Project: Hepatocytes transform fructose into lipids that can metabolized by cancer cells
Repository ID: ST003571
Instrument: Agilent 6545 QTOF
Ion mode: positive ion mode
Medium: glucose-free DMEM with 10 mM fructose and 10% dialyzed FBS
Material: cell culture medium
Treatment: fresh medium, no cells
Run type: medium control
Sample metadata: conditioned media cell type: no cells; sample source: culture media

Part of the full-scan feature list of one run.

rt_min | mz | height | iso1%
1.33 | 187.1 | 4.0e2 | -
1.33 | 179.1 | 3.8e2 | -
1.33 | 760.5 | 3.5e2 | -
1.34 | 181.1 | 5.4e2 | -
1.34 | 224.1 | 4.3e2 | -
1.34 | 309.2 | 4.1e2 | -
1.34 | 353.1 | 3.9e2 | -
1.34 | 365.2 | 3.7e2 | -
1.34 | 716.4 | 3.2e2 | -
1.35 | 209.1 | 5.4e2 | -
1.35 | 212.1 | 5.4e2 | -
1.35 | 184.1 | 4.6e2 | -
1.35 | 238.2 | 4.5e2 | -
1.35 | 157.1 | 4.1e2 | -
1.35 | 156.1 | 4.0e2 | -
1.35 | 446.2 | 3.8e2 | -
1.35 | 184.1 | 3.5e2 | -
1.35 | 191.1 | 3.5e2 | -
1.35 | 207.2 | 3.4e2 | -
1.35 | 234.2 | 3.3e2 | -
1.35 | 215.1 | 3.3e2 | -
1.36 | 178.1 | 4.7e2 | -
1.36 | 223.1 | 4.6e2 | -
1.36 | 303.2 | 4.2e2 | -
1.36 | 358.2 | 4.2e2 | -
1.36 | 197.1 | 4.1e2 | -
1.36 | 237.1 | 4.1e2 | -
1.36 | 213.1 | 4.1e2 | -
1.36 | 229.2 | 3.7e2 | -
1.36 | 214.1 | 3.6e2 | -
1.36 | 215.1 | 3.4e2 | -
1.36 | 264.1 | 2.8e2 | -
1.37 | 207.1 | 5.4e2 | -
1.37 | 159.1 | 4.9e2 | -
1.37 | 155.1 | 4.5e2 | -
1.37 | 199.2 | 4.3e2 | -
1.37 | 599.4 | 4.2e2 | -
1.37 | 180.1 | 4.2e2 | -
1.37 | 173.1 | 4.1e2 | -
1.37 | 892.5 | 3.6e2 | -
1.37 | 242.1 | 3.6e2 | -
1.37 | 170.1 | 3.5e2 | -
1.37 | 187.1 | 3.5e2 | -
1.37 | 284.2 | 3.5e2 | -
1.37 | 407.2 | 3.3e2 | -
1.37 | 201.1 | 3.3e2 | -
1.37 | 216.2 | 3.2e2 | -
1.37 | 265.2 | 2.6e2 | -
1.37 | 229.1 | 2.6e2 | -
1.37 | 422.1 | 4.6e2 | -
1.37 | 251.1 | 4.3e2 | -
1.37 | 459.3 | 4.1e2 | -
1.37 | 451.2 | 4.1e2 | -
1.37 | 189.1 | 3.8e2 | -
1.37 | 237.2 | 3.3e2 | -
1.37 | 178.1 | 3.1e2 | -
1.37 | 224.2 | 3.0e2 | -
1.38 | 168.2 | 4.9e2 | -
1.38 | 613.3 | 4.3e2 | -
1.38 | 848.5 | 3.6e2 | -
1.38 | 341.1 | 3.6e2 | -
1.38 | 652.4 | 3.6e2 | -
1.38 | 213.2 | 3.2e2 | -
1.39 | 210.2 | 5.3e2 | -
1.39 | 183.1 | 5.1e2 | -
1.39 | 511.3 | 4.1e2 | -
1.39 | 565.4 | 3.7e2 | -
1.40 | 150.0 | 5.0e2 | -
1.40 | 206.2 | 3.7e2 | -
1.40 | 412.1 | 3.5e2 | -
1.40 | 219.1 | 3.3e2 | -
1.40 | 490.3 | 3.2e2 | -
1.40 | 232.1 | 2.8e2 | -
1.41 | 462.3 | 4.6e2 | -
1.41 | 385.1 | 4.4e2 | -
1.41 | 485.4 | 4.1e2 | -
1.41 | 198.2 | 4.0e2 | -
1.41 | 362.2 | 3.8e2 | -
1.41 | 550.3 | 2.8e2 | -
1.42 | 467.2 | 5.0e2 | -
1.42 | 506.3 | 4.1e2 | -
1.42 | 198.1 | 3.1e2 | -
1.42 | 340.2 | 2.9e2 | -
1.42 | 329.1 | 4.8e2 | -
1.42 | 431.1 | 4.7e2 | -
1.42 | 211.1 | 4.7e2 | -
1.42 | 516.0 | 4.1e2 | -
1.42 | 209.1 | 3.8e2 | -
1.43 | 430.9 | 5.0e2 | -
1.43 | 315.3 | 4.8e2 | -
1.44 | 418.3 | 5.1e2 | -
1.44 | 453.2 | 3.5e2 | -
1.45 | 804.5 | 3.2e2 | -
1.46 | 446.3 | 3.7e2 | -
1.47 | 303.1 | 4.4e2 | -
1.47 | 402.3 | 4.2e2 | -
1.47 | 231.1 | 4.1e2 | -
1.47 | 287.0 | 5.0e2 | -
1.47 | 275.1 | 4.4e2 | -
1.47 | 314.2 | 4.1e2 | -
